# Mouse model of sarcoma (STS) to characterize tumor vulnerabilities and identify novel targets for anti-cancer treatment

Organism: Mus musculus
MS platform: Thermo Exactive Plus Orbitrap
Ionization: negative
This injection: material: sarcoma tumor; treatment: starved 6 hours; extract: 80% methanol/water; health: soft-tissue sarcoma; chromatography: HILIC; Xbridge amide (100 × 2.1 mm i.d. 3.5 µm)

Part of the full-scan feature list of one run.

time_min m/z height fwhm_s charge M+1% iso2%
1.43 172.991 2.3e6 4 - - -
1.48 201.023 7.4e5 9 1 9 5
1.48 265.148 6.2e5 7 1 14 5
1.48 188.986 5.6e5 10 1 6 3
1.48 321.044 4.2e5 10 1 18 -
1.50 325.184 5.9e7 7 1 20 4
1.50 311.169 5.6e7 8 1 18 4
1.50 339.200 2.7e7 7 1 20 4
1.50 297.153 1.9e7 8 1 17 4
1.50 172.991 8.3e6 8 1 7 5
1.50 187.007 2.6e6 8 1 8 5
1.50 248.080 9.2e5 8 2 25 -
1.50 183.010 9.0e5 8 1 8 5
1.50 73.029 5.4e5 13 - - -
1.50 651.377 3.9e5 7 1 43 -
1.50 637.362 3.7e5 7 1 47 11
1.52 323.169 8.7e5 7 1 14 46
1.52 353.214 7.0e5 7 1 23 -
1.52 309.153 6.9e5 7 1 22 64
1.52 283.138 5.0e5 8 1 16 3
1.52 337.184 4.5e5 7 1 23 42
1.52 295.138 4.2e5 8 1 18 35
1.55 212.002 4.0e6 10 1 8 5
1.64 202.029 4.4e5 10 1 7 5
1.67 327.233 8.6e6 8 1 24 3
1.67 343.228 1.1e6 7 1 21 -
1.69 303.233 1.3e7 8 1 22 2
1.69 277.217 6.8e6 8 1 20 8
1.69 319.228 2.1e6 6 1 18 -
1.69 301.217 1.3e6 6 1 22 -
1.69 223.170 7.5e5 6 1 17 -
1.69 251.202 7.3e5 6 1 17 -
1.69 237.150 5.3e5 6 - - -
1.69 114.936 5.0e5 17 - - -
1.69 84.951 3.9e5 6 - - -
1.69 241.181 3.8e5 8 1 17 -
1.71 279.233 7.7e7 7 1 19 2
1.71 253.217 2.0e7 7 1 17 4
1.71 227.202 1.2e7 7 1 14 1
1.71 295.228 6.9e6 6 1 18 2
1.71 199.170 3.1e6 6 1 13 -
1.71 329.249 1.9e6 8 1 25 3
1.71 305.248 1.6e6 8 1 24 -
1.71 293.212 1.5e6 6 1 18 -
1.71 297.244 1.5e6 6 1 25 -
1.71 225.186 1.3e6 8 1 16 -
1.71 293.176 7.1e5 5 1 20 -
1.73 255.233 1.2e8 11 1 17 1
1.73 299.202 7.0e6 7 1 21 2
1.73 158.061 3.2e6 9 1 12 -
1.73 374.245 3.1e6 9 1 24 3
1.73 257.176 2.4e6 6 1 17 -
1.73 241.217 1.2e6 8 1 18 -
1.73 331.264 8.1e5 11 1 20 -
1.73 267.233 8.1e5 8 1 19 -
1.73 197.155 5.4e5 7 1 18 -
1.73 269.212 4.1e5 7 1 19 -
1.75 171.139 1.5e6 8 1 10 -
1.75 434.266 1.2e6 8 1 27 2
1.75 197.097 9.0e5 9 1 20 -
1.75 283.170 4.6e5 9 1 24 -
1.75 509.288 4.2e5 7 1 26 -
1.77 165.979 1.6e7 8 1 8 9
1.77 205.160 1.2e7 9 1 15 1
1.77 93.035 5.7e6 7 1 7 -
1.77 305.118 2.7e6 8 1 22 2
1.77 157.123 2.4e6 6 1 8 -
1.77 239.159 1.3e6 9 1 14 5
1.77 213.143 1.0e6 8 1 10 -
1.77 311.223 6.4e5 7 1 19 -
1.77 110.976 5.2e5 6 - - -
1.77 146.966 3.9e5 7 - - -
1.77 299.180 3.6e5 9 1 17 -
1.79 281.248 5.8e7 11 1 20 2
1.79 199.076 2.2e7 7 1 14 1
1.79 227.122 1.8e7 7 1 11 4
1.79 185.112 7.4e6 8 1 10 4
1.79 445.187 3.8e6 8 1 27 5
1.79 298.145 1.3e6 8 1 19 -
1.79 307.264 9.3e5 11 1 19 -
1.81 129.056 2.0e7 6 - - -
1.81 255.010 2.8e6 6 1 7 5
1.81 219.175 1.5e6 9 1 16 -
1.81 269.249 1.1e6 9 1 24 -
1.81 245.191 1.0e6 7 1 15 -
1.81 283.203 4.0e5 7 - - -
1.83 339.233 3.2e6 8 1 26 3
1.83 143.108 1.2e6 6 1 10 -
1.83 122.976 4.0e5 6 - - -
1.85 283.264 1.2e7 30 1 19 2
1.85 121.029 7.3e6 6 1 7 -
1.85 150.002 4.5e6 5 1 7 5
1.85 146.025 1.6e6 6 1 8 -
1.85 298.275 7.9e5 7 1 16 -
1.85 144.045 5.3e5 7 - - -
1.87 358.297 5.1e6 15 1 21 3
1.89 334.252 1.0e6 17 1 21 -
1.89 115.040 8.5e5 11 - - -
1.89 159.060 6.7e5 7 1 8 -
1.91 166.018 3.2e6 24 - - -
